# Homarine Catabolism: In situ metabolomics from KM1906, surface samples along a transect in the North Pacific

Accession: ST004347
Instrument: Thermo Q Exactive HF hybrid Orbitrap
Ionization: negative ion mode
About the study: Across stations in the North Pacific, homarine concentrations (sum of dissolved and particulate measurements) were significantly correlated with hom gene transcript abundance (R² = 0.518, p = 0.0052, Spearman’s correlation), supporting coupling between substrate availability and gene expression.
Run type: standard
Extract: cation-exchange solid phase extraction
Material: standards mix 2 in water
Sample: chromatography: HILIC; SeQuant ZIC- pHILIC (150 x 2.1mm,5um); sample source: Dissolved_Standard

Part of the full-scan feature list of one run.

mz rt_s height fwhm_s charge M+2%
100.003 87 6.0e4 13 - -
151.039 87 5.9e4 7 - -
263.939 88 1.8e5 7 - -
545.235 88 1.7e5 12 - -
305.093 88 7.7e4 8 - -
102.063 88 6.1e4 10 - -
93.019 88 5.5e4 6 - -
245.012 89 7.5e4 7 - -
265.937 90 1.7e5 8 - -
258.921 90 1.3e5 54 - -
170.027 90 6.4e4 7 - -
503.224 91 9.7e4 11 - -
297.244 91 6.1e4 10 - -
139.937 92 1.9e5 51 - -
112.998 92 1.1e5 20 - -
479.173 92 8.9e4 12 - -
120.056 92 8.5e4 57 - -
199.007 92 6.9e4 26 - -
239.060 92 5.3e4 7 - -
416.177 93 4.4e5 16 - -
442.157 93 2.0e5 13 - -
212.132 93 1.7e5 68 - -
374.166 93 1.4e5 16 - -
227.098 93 1.1e5 14 - -
164.035 93 6.6e4 5 - -
305.083 93 6.1e4 5 - -
88.039 93 5.8e4 6 - -
96.976 94 3.3e5 24 - -
377.218 94 1.1e5 10 - -
68.013 94 9.3e4 30 - -
312.173 94 5.5e4 8 - -
148.952 95 1.6e5 8 - -
289.166 95 8.5e4 10 - -
100.039 95 7.4e4 42 - -
282.252 95 7.3e4 8 - -
265.157 95 7.2e4 17 - -
82.029 95 6.9e4 12 - -
253.217 95 6.6e4 32 - -
417.180 95 1.7e5 12 - -
212.018 95 1.3e5 11 - -
229.145 95 1.2e5 14 - -
78.966 95 1.0e5 35 - -
443.160 95 9.1e4 6 - -
173.957 95 7.8e4 52 - -
253.145 95 7.6e4 7 - -
201.149 95 6.9e4 13 - -
292.192 96 1.0e5 23 - -
80.011 96 1.0e5 18 - -
138.940 96 7.2e4 58 - -
377.114 96 6.1e4 7 - -
203.092 97 9.4e4 24 - -
65.997 97 8.8e4 7 - -
211.133 97 6.4e4 5 - -
261.135 98 1.6e5 8 - -
402.161 98 6.2e4 6 - -
175.097 98 5.8e4 11 - -
93.044 99 1.1e5 15 - -
258.135 99 1.1e5 6 - -
199.134 99 7.8e4 6 - -
155.107 99 7.2e4 16 - -
135.044 99 6.2e4 29 - -
347.104 100 9.6e4 11 - -
100.003 100 7.1e4 9 - -
185.118 101 6.8e4 5 - -
72.008 101 5.7e4 6 - -
165.040 102 2.9e5 8 - -
350.115 102 2.4e5 13 - -
161.081 102 1.7e5 8 - -
169.123 103 9.1e4 7 - -
285.271 103 5.3e4 7 - -
275.093 104 8.0e4 7 - -
145.050 105 2.6e5 9 - -
245.109 105 2.0e5 10 - -
78.918 105 1.0e5 17 - -
331.109 105 8.6e4 14 - -
203.869 105 7.7e4 28 - -
107.013 105 6.9e4 6 - -
123.008 105 6.6e4 5 - -
123.954 105 5.4e4 20 - -
368.081 106 3.7e5 10 - -
96.976 106 2.9e5 5 - -
177.091 106 2.4e5 8 - -
432.172 106 1.1e5 18 - -
215.128 106 9.7e4 17 - -
245.103 106 9.5e4 7 - -
460.168 106 9.4e4 12 - -
337.331 106 8.3e4 37 - -
350.861 106 6.4e4 5 - -
238.128 106 6.3e4 15 - -
317.093 107 4.0e5 15 - -
93.033 107 3.0e5 88 - -
131.070 107 2.8e5 7 - -
61.001 107 2.8e5 31 - -
202.050 107 2.0e5 10 - -
197.118 107 1.7e5 8 - -
204.066 107 1.3e5 8 - -
336.899 107 7.6e4 5 - -
315.109 107 7.0e4 7 - -
173.081 107 1.3e5 16 - -
89.042 107 6.9e4 11 - -
